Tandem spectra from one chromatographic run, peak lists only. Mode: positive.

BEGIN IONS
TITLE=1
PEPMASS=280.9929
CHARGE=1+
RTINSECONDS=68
201.0889 35
224.1850 22
233.2282 21
235.1116 83
236.8723 87
238.8643 179
239.8247 999
245.0908 21
253.0020 32
256.7437 31
263.0266 178
END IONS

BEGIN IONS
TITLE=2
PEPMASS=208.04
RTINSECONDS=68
147.9337 52
150.0122 51
162.1314 194
163.1010 64
164.0892 183
164.8327 88
166.0486 72
166.9594 733
179.1222 38
180.0437 270
180.9662 100
185.0325 179
186.0318 38
188.0960 44
189.1320 69
190.0474 999
190.9880 67
197.0246 63
END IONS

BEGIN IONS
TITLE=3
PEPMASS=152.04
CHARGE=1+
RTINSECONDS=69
107.8667 115
109.9152 172
110.9270 999
128.8701 61
130.9109 56
END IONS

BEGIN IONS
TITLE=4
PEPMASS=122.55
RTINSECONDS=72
78.8955 29
93.9541 50
96.0466 35
99.8772 55
101.9214 519
103.9321 999
104.9098 23
106.8880 21
110.8495 237
END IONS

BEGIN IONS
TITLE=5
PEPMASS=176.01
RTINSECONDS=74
95.8717 22
103.9486 22
127.9913 33
129.9066 742
131.0450 41
132.1070 21
133.0128 102
134.0887 156
134.8232 71
140.1683 106
147.9820 202
149.0805 95
151.0454 21
155.0075 274
155.8078 35
156.9693 55
157.9397 999
159.1350 30
END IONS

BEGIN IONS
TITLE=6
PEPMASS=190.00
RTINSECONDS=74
85.0113 93
108.9826 76
109.9942 67
121.8729 110
134.9475 69
144.1181 254
146.0532 75
147.0772 246
148.0260 220
148.9362 999
162.0132 317
163.0977 429
170.0735 137
172.0413 475
173.1802 285
174.9629 84
178.1784 75
181.0579 135
END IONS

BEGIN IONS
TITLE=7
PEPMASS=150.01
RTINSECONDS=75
121.9445 42
123.0103 29
129.1242 825
131.8706 999
END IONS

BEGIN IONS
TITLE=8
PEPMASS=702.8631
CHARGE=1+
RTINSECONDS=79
362.7186 42
430.7103 428
498.6909 115
566.6912 999
634.6100 381
END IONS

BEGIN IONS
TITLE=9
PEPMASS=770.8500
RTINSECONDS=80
362.7513 42
430.8023 121
498.7737 298
566.7181 315
634.6167 999
702.5898 854
END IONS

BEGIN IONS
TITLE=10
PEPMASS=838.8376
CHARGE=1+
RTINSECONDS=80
430.8270 88
498.7522 41
566.6939 285
634.5867 162
702.6211 999
770.5606 411
END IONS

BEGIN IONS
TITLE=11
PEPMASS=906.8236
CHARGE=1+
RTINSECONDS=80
430.8354 62
498.7269 83
566.7154 109
634.6232 344
702.5579 494
770.5862 999
838.5387 447
872.6525 57
END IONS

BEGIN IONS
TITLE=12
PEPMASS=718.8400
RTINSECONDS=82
378.7059 26
430.7475 37
498.6958 24
514.6054 103
566.7056 50
582.5970 999
634.6882 50
650.5449 327
END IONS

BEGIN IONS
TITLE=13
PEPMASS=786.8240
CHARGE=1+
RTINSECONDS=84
378.7777 25
430.7635 24
446.7045 94
498.9013 54
514.5323 303
566.8445 28
582.6298 274
634.8229 76
650.5748 999
702.6251 102
718.5259 748
740.4034 32
768.4267 24
END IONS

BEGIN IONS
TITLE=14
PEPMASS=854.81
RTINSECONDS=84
446.8297 91
498.9150 26
514.7649 30
582.6803 288
628.6472 20
634.6398 32
650.5574 225
702.5400 98
718.6000 999
747.8915 20
770.4153 76
785.7496 38
786.5712 409
808.0233 44
836.1633 24
838.3824 26
END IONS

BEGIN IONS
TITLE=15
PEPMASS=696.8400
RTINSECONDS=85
356.9933 31
424.7076 280
513.0769 28
560.5182 999
561.1964 55
628.6449 720
634.4191 33
637.5024 36
650.1271 32
651.3920 26
654.3558 24
664.2179 35
669.9540 28
673.4623 34
676.6934 38
678.1902 89
679.0208 56
687.9584 37
END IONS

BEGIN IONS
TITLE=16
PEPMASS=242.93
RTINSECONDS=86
171.0895 20
174.8224 999
183.0531 21
197.1740 39
200.9521 25
211.8525 21
214.9491 35
224.0832 98
225.1975 187
226.1439 60
234.0490 67
END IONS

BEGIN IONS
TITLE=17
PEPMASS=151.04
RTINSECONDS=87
88.0108 22
109.8906 999
113.9808 32
127.8794 53
131.9811 329
132.9530 81
139.1846 40
END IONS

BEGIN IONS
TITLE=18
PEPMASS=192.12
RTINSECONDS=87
117.9958 191
118.9717 55
130.0535 22
132.1170 41
141.9688 89
145.8922 28
149.0443 27
149.9098 102
150.8600 155
156.1031 38
161.9761 45
163.9775 51
174.0926 999
175.0256 38
183.0662 74
END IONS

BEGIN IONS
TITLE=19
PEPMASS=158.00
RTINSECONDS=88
101.9982 100
106.8814 999
111.8616 80
114.0176 31
127.9860 31
129.9747 29
135.0550 20
138.9695 62
139.9952 156
141.0604 21
148.0443 33
149.1670 38
END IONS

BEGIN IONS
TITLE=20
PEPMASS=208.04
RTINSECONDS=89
123.9629 29
146.0638 21
152.0098 41
162.1044 47
164.0943 22
164.9969 31
166.0374 45
166.7914 999
172.0654 53
180.1521 40
184.8798 230
189.1067 25
190.0273 557
191.1287 45
191.8223 20
198.8342 269
199.7982 46
END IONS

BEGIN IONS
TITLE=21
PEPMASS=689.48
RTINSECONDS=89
509.2046 210
527.0697 272
528.2692 146
569.2034 147
593.0618 164
597.0093 134
599.0942 155
607.0388 130
629.3143 508
630.3202 99
642.9724 128
644.5180 95
652.7859 93
658.3026 75
667.1315 121
670.8113 999
671.5917 438
675.7361 84
END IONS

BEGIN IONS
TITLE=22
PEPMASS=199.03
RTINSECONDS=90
68.9754 76
80.9095 94
82.9169 155
93.0223 74
94.8970 80
96.9858 156
99.9841 60
107.1182 110
120.9720 78
128.0374 68
156.0716 66
157.9322 999
163.0793 98
171.0348 75
178.1808 76
181.0765 435
182.0255 116
190.0163 186
END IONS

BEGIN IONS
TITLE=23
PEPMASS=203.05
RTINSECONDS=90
112.9999 67
115.9660 68
131.9473 135
142.0712 45
143.0616 126
144.0431 126
157.1019 138
158.1234 81
159.0331 197
161.0712 123
173.0420 132
173.9822 57
175.0986 257
179.8603 59
181.1013 96
185.0266 999
186.1533 155
193.9321 442
END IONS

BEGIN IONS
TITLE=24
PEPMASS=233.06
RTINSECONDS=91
142.9045 240
159.1690 40
160.9152 75
174.0347 86
186.9639 179
188.0021 75
189.1366 146
189.9385 56
191.1695 134
191.9716 91
196.0853 36
196.9973 191
203.1010 72
205.0249 204
211.9659 69
215.0151 999
216.0155 219
223.7876 363
END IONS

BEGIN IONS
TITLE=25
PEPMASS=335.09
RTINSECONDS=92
173.0250 184
185.0094 66
203.0552 322
214.9392 45
245.0215 346
260.0275 37
271.1777 36
275.0459 336
289.0079 40
290.0090 34
299.1715 47
306.0319 36
316.1038 66
317.0503 999
318.1745 143
325.8113 209
326.3885 130
327.1574 32
END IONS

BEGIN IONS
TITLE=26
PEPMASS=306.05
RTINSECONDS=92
172.9815 256
201.2274 81
204.8296 81
216.1055 86
245.0565 223
260.1505 121
261.0887 101
261.9749 136
264.9843 357
270.1547 142
276.0063 112
287.0838 848
288.0991 999
289.0002 354
291.3062 99
296.1260 126
296.8528 499
300.0682 100
END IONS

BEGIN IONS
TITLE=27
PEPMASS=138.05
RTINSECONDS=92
56.0290 54
72.0984 55
79.9220 42
82.0647 35
82.9615 44
85.9548 36
93.0400 29
96.0248 884
96.9436 273
97.9945 35
99.9295 38
110.0303 444
110.9927 343
116.9889 263
118.9730 42
119.8368 999
120.8733 531
123.0306 38
END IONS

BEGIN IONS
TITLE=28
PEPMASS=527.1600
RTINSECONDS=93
347.0267 492
363.1885 89
365.1473 999
395.2347 110
407.2254 100
436.4579 107
437.0661 350
467.2286 400
468.2960 123
480.8793 132
483.0344 99
491.2770 101
496.1017 123
508.3057 235
509.0984 957
510.2352 201
517.6519 192
518.2108 373
END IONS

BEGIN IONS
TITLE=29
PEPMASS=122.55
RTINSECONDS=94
58.0436 21
76.0017 48
76.8730 45
83.9457 22
88.0622 34
91.9182 191
93.9815 35
94.9996 196
96.0447 28
98.0301 34
98.9164 45
100.8870 200
101.8779 225
103.8862 999
104.9527 453
105.9853 56
112.9881 381
END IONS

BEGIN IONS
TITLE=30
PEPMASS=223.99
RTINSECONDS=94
128.0636 280
130.1525 218
162.1418 183
162.8699 210
164.0403 208
165.0995 191
176.9731 234
178.1254 223
180.1435 213
182.1391 153
182.9093 594
193.9498 168
195.0846 159
205.1324 580
206.0508 999
207.2196 230
215.0591 613
215.8090 180
END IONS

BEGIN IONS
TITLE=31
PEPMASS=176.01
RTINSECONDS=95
73.9349 27
112.0458 38
114.0120 53
116.1086 60
118.0416 46
128.9638 40
129.9248 104
131.9995 231
132.9345 38
134.1299 29
139.9410 80
144.0335 47
146.0900 82
148.0329 95
154.9379 61
157.9191 999
158.9822 129
166.8785 262
END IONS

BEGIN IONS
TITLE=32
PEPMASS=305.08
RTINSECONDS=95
172.9316 422
215.0816 229
217.1705 41
243.0645 43
245.0259 292
261.0912 54
268.1225 47
269.1914 71
273.2950 53
275.1093 61
281.9004 79
282.8190 90
283.9503 57
286.0540 234
287.0001 999
288.0227 158
296.1970 123
296.7668 56
END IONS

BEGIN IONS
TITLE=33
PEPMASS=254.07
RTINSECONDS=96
87.9739 337
130.0334 176
142.1130 115
147.9787 450
162.0959 363
179.1448 116
180.0953 127
213.1207 105
222.8044 152
230.8257 104
231.8297 107
235.1213 176
236.1047 999
236.9980 300
239.0330 121
244.0835 226
245.2446 628
254.0683 377
END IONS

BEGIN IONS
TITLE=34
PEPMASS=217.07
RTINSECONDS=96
127.0843 66
142.9359 67
153.1629 42
155.0098 99
157.0623 88
171.0330 179
172.1008 40
173.0755 192
174.0956 40
174.9438 113
175.9941 65
187.1121 81
189.0257 419
193.8595 98
198.0781 134
199.0678 999
200.0704 150
208.0284 198
END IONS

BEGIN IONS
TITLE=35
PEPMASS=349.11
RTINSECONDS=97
172.9824 130
198.9370 43
203.0997 226
216.9848 38
259.2101 75
285.1526 36
289.0221 188
290.1428 43
305.0121 70
313.0883 48
318.3572 68
330.0170 84
331.0782 999
332.0540 99
333.6696 51
339.6921 71
340.2195 121
340.8235 103
END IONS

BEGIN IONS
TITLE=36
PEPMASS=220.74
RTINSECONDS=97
132.0462 68
160.9557 67
169.9598 78
174.0491 134
175.0474 105
177.0051 118
178.0080 91
183.9255 152
187.9786 97
190.0506 95
191.0079 86
192.0599 88
199.9207 75
202.0478 999
203.0285 521
204.0599 122
211.0526 138
211.8724 449
END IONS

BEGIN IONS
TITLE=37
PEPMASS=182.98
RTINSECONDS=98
98.9144 24
100.0427 24
101.0463 26
104.9375 58
122.9117 43
136.9769 40
138.0857 26
139.0020 27
140.0351 49
140.9807 77
141.8849 999
153.0312 186
155.0916 43
161.9629 64
164.9612 365
165.8987 74
169.0340 28
174.1630 133
END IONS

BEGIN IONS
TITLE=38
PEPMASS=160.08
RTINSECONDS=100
63.8944 38
84.0460 52
87.9848 61
98.1071 79
100.0470 97
101.9806 125
110.0868 39
114.0902 110
114.9662 94
115.9132 84
119.1046 88
123.9145 94
127.9921 408
129.9422 150
132.0390 164
142.0422 999
142.9709 176
151.1378 152
END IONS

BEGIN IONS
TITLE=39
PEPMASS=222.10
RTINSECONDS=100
87.9988 57
116.0094 56
130.0205 161
144.0515 39
147.9540 197
161.9799 32
165.0762 45
165.9369 37
176.0094 29
177.0552 39
178.0041 49
180.0273 58
185.8493 44
194.1692 44
203.0873 45
204.0425 999
207.1099 160
213.0439 37
END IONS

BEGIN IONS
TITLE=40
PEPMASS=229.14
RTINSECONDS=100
110.9032 28
124.0062 24
128.9334 172
141.0339 24
142.0919 45
146.8865 280
167.1409 25
169.1626 58
169.9781 44
182.9458 63
184.0399 40
184.8035 24
186.1123 22
193.0148 133
201.0424 44
211.0498 999
212.0166 70
220.0454 52
END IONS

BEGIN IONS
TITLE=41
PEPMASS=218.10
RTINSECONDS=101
97.0124 59
102.0440 86
126.0939 171
138.0575 128
139.9925 76
144.1380 60
157.0836 67
167.8890 907
171.9948 112
174.1686 68
176.0669 244
176.9536 244
181.9623 95
185.9650 529
187.0801 62
190.1146 189
200.0125 999
200.9540 153
END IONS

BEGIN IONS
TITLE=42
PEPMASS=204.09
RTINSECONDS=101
83.9353 30
118.0496 27
125.9456 385
138.0499 70
144.1240 75
144.9219 32
146.1107 26
156.0180 27
158.1296 48
161.9528 44
163.0512 36
167.9639 264
172.0247 41
176.0289 102
185.9877 999
186.9071 69
189.0070 39
195.0234 31
END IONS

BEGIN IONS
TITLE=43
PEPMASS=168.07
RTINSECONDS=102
97.8650 69
98.9959 33
108.0637 53
108.8897 45
122.1406 111
122.9023 45
124.0162 105
125.9822 999
126.9897 105
135.8677 28
137.9787 112
138.9908 22
139.9814 172
149.9380 600
151.0643 102
159.1689 28
END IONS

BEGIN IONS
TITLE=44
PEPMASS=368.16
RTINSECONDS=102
185.9986 26
188.1330 34
190.0596 27
200.0015 20
204.0617 96
256.1532 26
307.0820 41
308.0857 45
324.2733 58
325.2174 27
332.0093 317
332.9860 38
337.1283 30
338.0315 38
340.1690 20
349.9296 999
351.0832 108
359.7531 28
END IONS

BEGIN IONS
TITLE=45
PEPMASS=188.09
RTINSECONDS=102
84.0391 121
85.0444 44
86.0185 47
109.9230 75
111.0389 63
125.9795 451
128.1097 173
129.0215 95
139.9636 44
141.9798 127
143.9985 73
146.1126 147
152.0796 140
155.9235 147
160.0947 83
169.9198 999
171.1019 112
178.9445 125
END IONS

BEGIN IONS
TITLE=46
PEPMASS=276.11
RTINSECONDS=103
158.0905 46
187.1465 46
205.2472 50
212.1936 47
216.0655 50
217.0335 181
219.1173 38
231.1957 47
232.0143 77
234.0871 74
235.1214 46
239.9347 128
248.0006 70
253.0906 54
257.2002 86
258.0591 999
258.9850 158
268.0702 38
END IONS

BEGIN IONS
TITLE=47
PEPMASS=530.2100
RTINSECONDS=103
204.1638 69
319.9435 61
367.9449 60
384.2930 70
421.3117 53
428.0264 60
436.9546 61
454.4078 52
476.3028 58
486.2723 124
494.4685 94
500.2540 91
511.2819 101
512.1825 999
513.0850 160
513.7063 86
520.6992 156
521.3214 117
END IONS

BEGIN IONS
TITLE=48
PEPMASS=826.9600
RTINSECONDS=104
331.2291 195
462.0574 229
468.7733 200
540.3358 205
599.6375 191
602.1752 243
636.0322 221
672.3293 200
688.9340 280
729.2003 258
738.1755 209
739.0975 316
782.4868 371
793.4954 216
796.8936 236
799.6444 274
808.1959 999
809.2582 831
END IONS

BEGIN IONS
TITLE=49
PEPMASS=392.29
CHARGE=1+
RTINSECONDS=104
148.9689 179
149.9028 82
217.1194 50
272.0194 49
279.0103 53
280.0838 51
319.0090 74
330.0671 78
331.2763 65
332.1448 53
333.0731 81
348.1907 84
348.9410 61
356.0473 134
360.2001 52
374.2129 999
375.1863 352
383.4402 255
END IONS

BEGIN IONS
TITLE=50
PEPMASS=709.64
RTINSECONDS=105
256.8299 102
338.3136 71
388.2271 75
452.0947 86
492.3860 86
551.3190 113
611.0626 147
621.4980 71
629.3022 93
647.2737 156
659.7334 70
665.2275 249
668.2933 116
680.1239 96
691.1850 999
692.1728 304
693.3153 90
700.3998 220
END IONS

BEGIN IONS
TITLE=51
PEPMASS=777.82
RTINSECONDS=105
438.1416 97
483.4130 131
577.4120 241
631.2886 102
639.2983 185
648.1776 152
689.2957 174
695.4993 117
697.3709 319
713.0432 203
715.0195 281
728.4622 135
733.0927 120
740.9961 230
752.6321 119
759.2094 999
760.3030 429
768.1917 167
END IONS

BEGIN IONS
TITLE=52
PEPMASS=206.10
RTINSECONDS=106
88.0249 28
112.9313 43
132.0348 59
146.8592 33
156.0624 54
160.0174 103
161.1621 31
162.0482 23
162.8353 33
163.9796 127
169.8856 63
174.1898 46
177.0660 33
178.0459 170
179.1134 38
188.0124 999
188.9554 86
191.1438 39
END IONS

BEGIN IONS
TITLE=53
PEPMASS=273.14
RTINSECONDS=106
166.0682 107
184.1899 37
185.0849 37
187.0430 33
195.1184 33
210.9888 45
212.0371 121
213.1670 108
214.1393 32
214.9531 35
227.1616 97
229.0365 56
231.0783 34
237.0623 66
245.2551 58
255.0517 999
256.0728 108
263.9229 110
END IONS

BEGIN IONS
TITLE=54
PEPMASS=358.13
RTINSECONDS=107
278.1119 51
279.9065 58
286.2300 150
287.0339 123
298.2452 100
311.2608 51
312.0741 79
313.2039 75
314.0359 71
315.1508 55
321.2562 54
322.1444 195
322.8799 90
339.2209 136
340.1648 999
341.1614 234
348.4118 70
349.7652 75
END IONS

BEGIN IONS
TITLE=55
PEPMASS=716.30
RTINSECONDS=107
288.0561 121
405.9313 147
524.2917 127
527.3447 131
532.8006 128
574.0894 119
590.1371 147
618.0572 133
620.2886 174
644.2553 160
672.1955 237
680.8730 157
693.6890 178
695.5482 190
697.1122 138
698.2448 999
699.3093 182
706.7079 228
END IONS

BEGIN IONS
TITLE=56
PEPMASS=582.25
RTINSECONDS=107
345.1205 62
380.1963 85
477.7534 81
484.6811 57
508.2577 87
519.8140 64
537.1777 89
538.2355 188
542.2842 101
546.0630 136
546.8714 75
555.3878 66
560.2613 62
563.1857 66
564.2340 999
565.1669 372
572.7921 108
573.7573 162
END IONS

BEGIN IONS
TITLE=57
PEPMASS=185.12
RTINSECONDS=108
59.9167 76
92.9972 26
97.0328 69
108.8532 25
111.0242 41
112.9745 24
124.9876 97
126.0364 61
139.0429 101
141.0697 23
143.0513 34
144.0036 31
148.9743 253
153.0541 37
155.1468 32
157.0216 62
167.0382 999
167.9026 97
END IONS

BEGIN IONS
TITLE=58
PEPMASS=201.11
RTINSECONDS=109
110.9879 74
114.0053 35
127.0022 49
128.8515 374
136.9787 34
141.1648 48
142.0145 34
153.0394 37
154.8976 105
155.9869 92
156.8663 32
159.0330 37
159.9022 35
165.0243 48
169.1051 40
172.9721 92
182.9981 999
184.0712 50
END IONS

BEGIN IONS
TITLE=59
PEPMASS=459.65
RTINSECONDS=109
243.0031 58
284.2240 56
310.1161 66
363.0347 72
371.1987 82
379.1411 107
398.2037 74
406.0854 90
415.2879 138
423.1466 108
424.0017 180
429.1989 106
430.0785 61
431.3533 72
437.1949 58
441.2603 999
442.1183 470
450.4191 268
END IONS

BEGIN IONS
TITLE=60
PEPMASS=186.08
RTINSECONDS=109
83.9895 29
87.9946 38
111.0145 27
124.0390 43
126.0648 149
126.9761 93
127.9872 336
138.0185 58
140.0100 66
142.0473 120
143.9565 182
146.0620 24
150.1350 39
154.1282 38
156.0940 32
158.0668 61
167.9698 999
169.0243 89
END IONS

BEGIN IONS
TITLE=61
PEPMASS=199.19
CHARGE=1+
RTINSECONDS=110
68.9824 43
80.9787 42
82.8916 60
96.0722 48
97.0119 61
97.9856 80
111.1080 77
134.9740 50
138.9656 120
153.1345 93
154.9802 46
157.0010 63
157.9467 148
163.0692 265
166.9597 58
171.0197 55
181.0596 999
181.9203 67
END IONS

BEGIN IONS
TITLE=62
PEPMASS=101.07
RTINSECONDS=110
56.0201 46
57.8204 24
58.9235 280
59.8711 999
72.1095 76
72.8332 56
82.8652 707
83.9503 93
END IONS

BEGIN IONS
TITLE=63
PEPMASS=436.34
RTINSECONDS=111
233.0643 120
305.0245 88
314.2048 76
335.2943 60
356.2475 61
363.3120 54
374.1013 77
382.1196 112
391.0823 974
392.2212 188
393.0440 69
395.7834 66
400.2092 69
407.0672 63
413.6796 108
418.1429 999
419.1574 358
427.1581 104
END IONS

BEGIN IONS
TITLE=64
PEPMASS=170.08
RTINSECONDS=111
87.9665 23
99.8794 39
110.0008 187
110.9809 150
112.0862 53
113.9930 29
124.0533 178
124.9579 52
125.9531 73
127.9379 459
137.9704 60
140.0355 22
142.1670 188
152.0070 999
153.0761 93
161.0675 30
END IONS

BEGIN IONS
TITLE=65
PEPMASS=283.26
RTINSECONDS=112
195.0636 57
209.1551 72
211.0960 66
212.2015 64
220.1495 58
223.9044 122
225.0615 61
227.2627 87
237.1287 212
238.2299 242
239.1908 77
241.0400 67
242.0414 65
247.1788 186
248.2023 72
255.1400 95
265.0905 999
266.1010 307
END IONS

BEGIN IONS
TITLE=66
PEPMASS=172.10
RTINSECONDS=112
59.9981 26
85.9708 49
88.9384 143
90.0296 56
94.9907 62
95.9385 112
109.9086 25
111.9816 158
112.8935 520
115.9787 67
123.9374 29
125.9673 75
128.0681 34
130.0517 337
131.0170 312
143.9553 45
154.0027 999
154.9901 70
END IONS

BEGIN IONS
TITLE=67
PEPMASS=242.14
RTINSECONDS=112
94.9062 24
101.0628 29
123.9080 42
142.0576 66
148.1378 95
166.1810 31
168.2047 27
182.1482 178
182.9054 38
196.1441 84
200.0399 37
200.8082 100
206.2101 77
209.9184 46
212.0746 41
214.0226 111
224.0275 999
225.1248 86
END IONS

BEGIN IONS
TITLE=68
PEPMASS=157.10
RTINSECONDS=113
82.9962 25
96.9483 59
110.8844 126
112.9555 56
114.9915 27
115.8847 29
121.1006 31
124.9349 38
126.1049 23
126.9931 22
128.9981 54
138.9715 999
139.8794 35
END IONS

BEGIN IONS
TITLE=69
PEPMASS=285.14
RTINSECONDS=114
173.0593 75
197.1293 155
204.9528 49
223.1201 52
225.2288 134
226.1423 147
237.1848 53
239.0534 614
241.0929 96
242.9948 47
249.0391 116
252.1084 472
253.0825 68
257.1361 57
266.2018 81
267.0653 690
268.0814 145
270.1252 999
END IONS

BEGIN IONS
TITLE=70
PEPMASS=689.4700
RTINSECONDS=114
291.0819 84
509.2594 176
516.3311 66
528.3168 119
543.2634 125
555.2459 101
571.0989 99
584.0169 135
591.3928 75
602.6035 94
615.5749 94
617.4282 75
644.7513 172
646.4036 115
649.5049 69
671.1523 999
672.0739 354
676.7510 113
END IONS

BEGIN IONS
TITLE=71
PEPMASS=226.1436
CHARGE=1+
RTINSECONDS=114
84.0810 40
127.9841 52
144.0697 30
148.0604 61
151.0718 44
154.0170 45
162.0080 78
164.0363 46
165.9843 237
180.1335 165
181.0001 42
182.1891 77
190.0349 118
190.8491 55
196.9720 35
198.1477 58
208.0823 999
209.0754 176
END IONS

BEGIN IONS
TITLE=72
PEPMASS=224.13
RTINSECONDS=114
121.1585 48
127.9326 80
137.8414 55
139.8268 48
150.1611 66
151.9495 88
164.0351 248
164.9335 488
177.1663 46
177.9932 304
182.1612 90
182.9140 85
184.1521 48
188.0307 125
196.0154 172
204.8851 76
206.0123 999
207.0385 313
END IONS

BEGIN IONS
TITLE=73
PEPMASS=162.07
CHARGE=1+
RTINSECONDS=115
81.0115 48
116.0479 44
118.0898 22
118.9603 364
119.8893 999
121.9892 26
126.0672 37
131.9839 64
134.0126 98
134.9617 22
136.8971 32
143.9909 216
144.9612 21
END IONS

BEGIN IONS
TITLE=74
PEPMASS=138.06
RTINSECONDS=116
68.9571 102
93.0362 20
94.0410 33
95.9193 999
96.9833 217
97.9180 23
107.9101 43
109.0259 53
110.0377 389
110.9002 168
119.9212 608
121.0103 448
122.0342 37
122.9486 57
END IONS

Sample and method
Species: Spheciospongia vesparium
Mass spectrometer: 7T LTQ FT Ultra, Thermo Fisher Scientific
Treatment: inhalant reef water
Setting: near-shore hard bottom reef
Method: reverse phase LC, positive ESI, FT-ICR
Material: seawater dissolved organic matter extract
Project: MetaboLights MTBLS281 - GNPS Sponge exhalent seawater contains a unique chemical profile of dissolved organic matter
